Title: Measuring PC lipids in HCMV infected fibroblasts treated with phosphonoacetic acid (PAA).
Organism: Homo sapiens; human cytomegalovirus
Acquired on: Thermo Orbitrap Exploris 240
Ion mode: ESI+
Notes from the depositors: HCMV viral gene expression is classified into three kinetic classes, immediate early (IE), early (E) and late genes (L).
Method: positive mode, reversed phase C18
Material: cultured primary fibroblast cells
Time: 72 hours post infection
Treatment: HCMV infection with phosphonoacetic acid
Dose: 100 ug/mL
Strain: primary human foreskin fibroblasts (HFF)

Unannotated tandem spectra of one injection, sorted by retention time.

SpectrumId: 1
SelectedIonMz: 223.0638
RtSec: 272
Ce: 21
mass_to_charge: [223.064, 207.032, 149.023]
RelativeIntensity: [999, 71, 95]

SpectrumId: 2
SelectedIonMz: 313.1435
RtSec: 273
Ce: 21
mass_to_charge: [299.259, 299.062, 297.046, 288.348, 281.051, 201.779, 171.112, 91.054]
RelativeIntensity: [117, 999, 130, 120, 324, 87, 93, 308]

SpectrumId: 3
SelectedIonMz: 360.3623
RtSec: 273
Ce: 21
mass_to_charge: [360.365, 253.036, 203.085, 187.197, 74.061]
RelativeIntensity: [999, 29, 135, 25, 25]

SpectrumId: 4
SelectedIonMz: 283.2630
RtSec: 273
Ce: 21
mass_to_charge: [283.263, 133.086, 111.867, 89.060, 60.895]
RelativeIntensity: [999, 131, 105, 142, 105]

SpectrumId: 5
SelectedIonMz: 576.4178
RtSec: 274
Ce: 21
mass_to_charge: [576.418, 518.322, 494.084, 241.270, 218.999, 183.792, 102.128]
RelativeIntensity: [447, 158, 121, 105, 119, 114, 999]

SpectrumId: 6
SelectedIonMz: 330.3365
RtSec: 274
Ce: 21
mass_to_charge: [330.336, 312.325, 304.233, 295.044, 215.914, 203.085, 190.047, 102.081, 67.992, 65.927]
RelativeIntensity: [999, 151, 45, 53, 42, 235, 54, 38, 38, 44]

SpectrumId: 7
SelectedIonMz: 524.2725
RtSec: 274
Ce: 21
mass_to_charge: [524.272, 506.350, 481.231, 463.223, 339.290, 284.686, 267.042, 186.078, 185.077, 184.073, 168.083, 167.980, 136.061, 104.107, 91.991]
RelativeIntensity: [999, 50, 97, 45, 60, 37, 37, 133, 236, 809, 34, 51, 34, 44, 36]

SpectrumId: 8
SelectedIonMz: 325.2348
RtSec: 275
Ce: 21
mass_to_charge: [299.047, 271.296, 242.726, 175.175]
RelativeIntensity: [986, 999, 949, 946]

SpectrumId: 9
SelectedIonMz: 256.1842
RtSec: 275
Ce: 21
mass_to_charge: [256.184, 203.085, 194.009]
RelativeIntensity: [999, 79, 122]

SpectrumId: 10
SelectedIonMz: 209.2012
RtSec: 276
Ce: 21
mass_to_charge: [209.201, 205.976, 149.023, 122.955, 88.988, 78.955, 59.938]
RelativeIntensity: [999, 8, 35, 8, 8, 9, 8]

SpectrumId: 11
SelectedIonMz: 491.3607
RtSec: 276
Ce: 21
mass_to_charge: [491.361, 359.850, 203.086, 184.073, 159.844, 102.128, 72.938]
RelativeIntensity: [648, 62, 312, 999, 62, 392, 49]

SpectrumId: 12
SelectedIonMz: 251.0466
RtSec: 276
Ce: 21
mass_to_charge: [251.047, 223.075, 203.085, 180.966, 152.899, 98.984]
RelativeIntensity: [999, 46, 170, 31, 31, 40]

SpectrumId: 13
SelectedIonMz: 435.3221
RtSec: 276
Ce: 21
mass_to_charge: [206.773, 136.902, 98.984, 51.917]
RelativeIntensity: [953, 955, 999, 905]

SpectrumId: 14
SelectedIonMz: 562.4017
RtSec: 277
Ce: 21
mass_to_charge: [562.402, 515.463, 505.998, 354.920, 281.142, 232.862, 156.806, 127.147, 88.112, 71.073]
RelativeIntensity: [342, 135, 135, 139, 126, 124, 136, 130, 999, 137]

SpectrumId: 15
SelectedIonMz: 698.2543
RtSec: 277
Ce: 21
mass_to_charge: [698.253, 688.148, 686.135, 495.379, 451.393, 369.123, 332.381, 295.103, 225.043, 221.084, 130.874, 98.914]
RelativeIntensity: [999, 145, 146, 151, 134, 406, 139, 237, 179, 501, 133, 185]

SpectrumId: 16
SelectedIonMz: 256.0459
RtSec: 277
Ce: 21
mass_to_charge: [256.046, 203.085, 194.009]
RelativeIntensity: [999, 409, 553]

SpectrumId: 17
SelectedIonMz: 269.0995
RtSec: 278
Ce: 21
mass_to_charge: [269.099, 251.237, 196.143, 157.013, 139.002, 88.935, 67.880]
RelativeIntensity: [999, 20, 20, 20, 21, 16, 17]

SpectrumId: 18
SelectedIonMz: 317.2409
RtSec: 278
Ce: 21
mass_to_charge: [299.161, 213.840, 202.089, 102.128, 63.076, 51.059]
RelativeIntensity: [405, 234, 422, 999, 213, 240]

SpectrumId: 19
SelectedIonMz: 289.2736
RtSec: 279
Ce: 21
mass_to_charge: [249.231, 220.935, 202.997, 175.946, 158.964, 107.070, 90.977, 88.112, 78.920, 71.086]
RelativeIntensity: [389, 999, 357, 385, 797, 413, 679, 531, 407, 574]

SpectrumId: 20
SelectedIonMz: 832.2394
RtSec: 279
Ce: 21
mass_to_charge: [832.240, 821.791, 795.970, 746.362, 645.734, 625.001, 614.065, 421.348, 415.037, 384.004, 355.070, 299.062, 281.051, 239.095, 225.043, 221.085, 149.045, 117.892, 87.103]
RelativeIntensity: [999, 59, 67, 55, 68, 52, 50, 58, 67, 56, 617, 203, 110, 67, 54, 104, 67, 56, 48]

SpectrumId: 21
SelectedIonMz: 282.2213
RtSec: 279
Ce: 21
mass_to_charge: [282.222, 256.251, 247.841, 235.774, 203.902, 92.878, 61.070]
RelativeIntensity: [999, 34, 40, 42, 37, 34, 39]

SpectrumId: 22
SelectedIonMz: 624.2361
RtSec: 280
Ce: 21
mass_to_charge: [624.236, 377.169, 295.103, 239.095, 221.085, 202.066, 132.992]
RelativeIntensity: [999, 343, 711, 632, 476, 682, 372]

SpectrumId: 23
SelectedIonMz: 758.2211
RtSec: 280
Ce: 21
mass_to_charge: [758.222, 655.551, 503.108, 494.454, 429.089, 415.036, 393.723, 359.029, 355.070, 341.018, 299.062, 281.052, 252.939, 239.095, 225.043, 221.085, 201.112, 169.852, 149.045]
RelativeIntensity: [999, 22, 111, 24, 148, 107, 22, 121, 115, 71, 288, 141, 23, 54, 46, 71, 25, 23, 74]

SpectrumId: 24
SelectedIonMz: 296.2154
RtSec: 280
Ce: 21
mass_to_charge: [296.215, 281.052, 273.901, 207.185, 202.060, 177.907, 143.152, 125.107, 100.911]
RelativeIntensity: [999, 101, 23, 447, 29, 22, 23, 171, 19]

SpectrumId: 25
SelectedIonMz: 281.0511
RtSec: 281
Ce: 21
mass_to_charge: [281.051, 144.923, 119.927, 80.912]
RelativeIntensity: [999, 58, 70, 66]

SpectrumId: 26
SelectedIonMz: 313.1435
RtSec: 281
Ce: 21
mass_to_charge: [299.061, 281.051, 149.024, 91.054]
RelativeIntensity: [999, 303, 106, 169]

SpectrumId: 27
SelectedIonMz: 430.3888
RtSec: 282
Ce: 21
mass_to_charge: [430.388, 360.029, 320.897, 311.293, 158.964, 65.063]
RelativeIntensity: [999, 126, 89, 523, 299, 73]

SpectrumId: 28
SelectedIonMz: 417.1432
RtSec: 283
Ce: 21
mass_to_charge: [417.142, 309.012, 294.997, 291.002, 285.995, 284.763, 276.987, 242.255, 203.180, 186.202, 88.014, 81.986]
RelativeIntensity: [515, 70, 32, 999, 32, 36, 246, 34, 31, 38, 33, 34]

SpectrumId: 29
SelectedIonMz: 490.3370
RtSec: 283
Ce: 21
mass_to_charge: [449.339, 202.151, 184.073, 148.110, 147.174, 100.112, 88.112, 65.975]
RelativeIntensity: [314, 289, 430, 285, 346, 894, 999, 319]

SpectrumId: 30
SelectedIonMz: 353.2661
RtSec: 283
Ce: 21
mass_to_charge: [353.265, 292.914, 250.096, 203.086, 110.957, 80.948, 60.954]
RelativeIntensity: [999, 69, 60, 327, 58, 101, 57]

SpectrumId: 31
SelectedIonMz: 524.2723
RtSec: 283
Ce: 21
mass_to_charge: [524.272, 506.351, 463.219, 339.289, 186.078, 185.077, 184.073, 167.980, 144.946, 115.926, 105.110, 104.107]
RelativeIntensity: [999, 75, 212, 64, 107, 220, 589, 71, 31, 31, 56, 204]

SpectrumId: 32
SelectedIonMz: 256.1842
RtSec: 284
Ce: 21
mass_to_charge: [256.184, 194.009, 88.076]
RelativeIntensity: [999, 110, 73]

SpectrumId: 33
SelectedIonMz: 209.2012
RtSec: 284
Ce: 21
mass_to_charge: [209.201, 203.086, 149.023, 116.966, 76.069]
RelativeIntensity: [999, 37, 42, 7, 7]

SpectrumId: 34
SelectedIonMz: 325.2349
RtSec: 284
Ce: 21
mass_to_charge: [325.234, 215.775, 112.975, 95.947, 91.108]
RelativeIntensity: [999, 66, 60, 65, 62]

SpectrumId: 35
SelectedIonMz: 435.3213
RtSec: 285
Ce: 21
mass_to_charge: [311.218, 212.253, 124.032, 94.083, 70.892]
RelativeIntensity: [999, 952, 763, 836, 901]

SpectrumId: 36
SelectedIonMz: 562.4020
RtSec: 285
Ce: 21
mass_to_charge: [562.403, 390.067, 203.086, 104.916, 88.112]
RelativeIntensity: [229, 87, 477, 84, 999]

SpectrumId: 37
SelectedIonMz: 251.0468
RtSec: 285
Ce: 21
mass_to_charge: [251.047, 110.061]
RelativeIntensity: [999, 27]

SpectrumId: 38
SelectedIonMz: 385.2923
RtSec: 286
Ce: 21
mass_to_charge: [385.293, 357.883, 339.853, 297.085, 143.027, 105.874, 60.085]
RelativeIntensity: [999, 19, 14, 17, 15, 14, 15]

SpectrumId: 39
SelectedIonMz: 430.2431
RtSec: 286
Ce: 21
mass_to_charge: [430.240, 360.026, 346.350, 311.295, 259.879, 181.085, 158.964, 151.909, 124.969, 98.984, 50.022]
RelativeIntensity: [999, 213, 154, 854, 155, 160, 753, 136, 175, 149, 140]

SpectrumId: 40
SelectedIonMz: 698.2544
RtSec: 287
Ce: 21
mass_to_charge: [698.258, 679.281, 598.231, 369.123, 295.103, 281.053, 239.094, 231.788, 225.043, 221.084, 219.227, 191.162]
RelativeIntensity: [999, 153, 180, 455, 354, 183, 347, 145, 263, 287, 180, 146]

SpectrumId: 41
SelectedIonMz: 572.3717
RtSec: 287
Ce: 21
mass_to_charge: [572.368, 281.033, 213.852, 184.073, 88.112]
RelativeIntensity: [658, 80, 93, 999, 69]

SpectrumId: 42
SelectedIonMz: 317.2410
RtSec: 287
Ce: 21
mass_to_charge: [278.913, 262.747, 143.844, 122.871, 102.128, 88.878, 75.991, 74.075, 64.025]
RelativeIntensity: [252, 213, 204, 205, 999, 202, 183, 218, 205]

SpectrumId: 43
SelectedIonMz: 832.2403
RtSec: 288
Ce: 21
mass_to_charge: [832.239, 625.097, 589.257, 446.312, 429.088, 359.028, 355.070, 346.057, 299.062, 281.052, 221.084, 165.157, 118.009]
RelativeIntensity: [999, 51, 42, 48, 62, 78, 533, 47, 223, 91, 97, 52, 47]

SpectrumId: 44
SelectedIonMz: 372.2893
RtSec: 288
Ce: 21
mass_to_charge: [372.289, 357.067, 356.854, 356.070, 286.009, 189.859, 109.138, 91.057, 73.047, 62.060]
RelativeIntensity: [999, 322, 69, 803, 172, 73, 69, 130, 307, 210]

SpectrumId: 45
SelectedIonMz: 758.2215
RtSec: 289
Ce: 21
mass_to_charge: [758.221, 599.794, 503.107, 499.371, 432.772, 429.091, 415.037, 384.394, 359.029, 355.069, 344.976, 341.018, 299.061, 281.051, 225.043, 221.085, 149.045, 116.898]
RelativeIntensity: [999, 25, 129, 27, 24, 117, 124, 23, 130, 124, 31, 78, 342, 144, 47, 45, 55, 20]

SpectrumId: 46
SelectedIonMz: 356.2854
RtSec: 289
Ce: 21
mass_to_charge: [356.285, 352.202, 288.239, 286.009, 203.086, 158.964, 117.003, 107.028, 90.976, 73.047, 55.053, 55.008]
RelativeIntensity: [999, 18, 20, 55, 125, 69, 18, 17, 47, 49, 19, 16]

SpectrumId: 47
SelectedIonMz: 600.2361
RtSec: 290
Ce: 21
mass_to_charge: [477.110, 203.085, 133.086, 82.995, 69.992]
RelativeIntensity: [332, 999, 536, 206, 219]

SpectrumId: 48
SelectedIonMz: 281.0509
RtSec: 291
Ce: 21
mass_to_charge: [281.051, 264.240, 263.237, 202.090, 167.065, 127.044, 65.089]
RelativeIntensity: [999, 126, 136, 149, 77, 86, 74]

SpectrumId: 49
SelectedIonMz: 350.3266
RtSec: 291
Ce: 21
mass_to_charge: [330.752, 315.289, 236.206, 203.086, 162.934, 139.857, 114.990, 68.072]
RelativeIntensity: [232, 279, 167, 999, 182, 179, 201, 206]

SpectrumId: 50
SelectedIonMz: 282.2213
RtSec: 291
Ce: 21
mass_to_charge: [282.222, 233.196, 153.172]
RelativeIntensity: [999, 28, 26]

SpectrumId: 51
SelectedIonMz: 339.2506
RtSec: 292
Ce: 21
mass_to_charge: [339.251, 245.987, 224.922, 214.027, 203.086, 159.941]
RelativeIntensity: [999, 29, 29, 25, 179, 29]
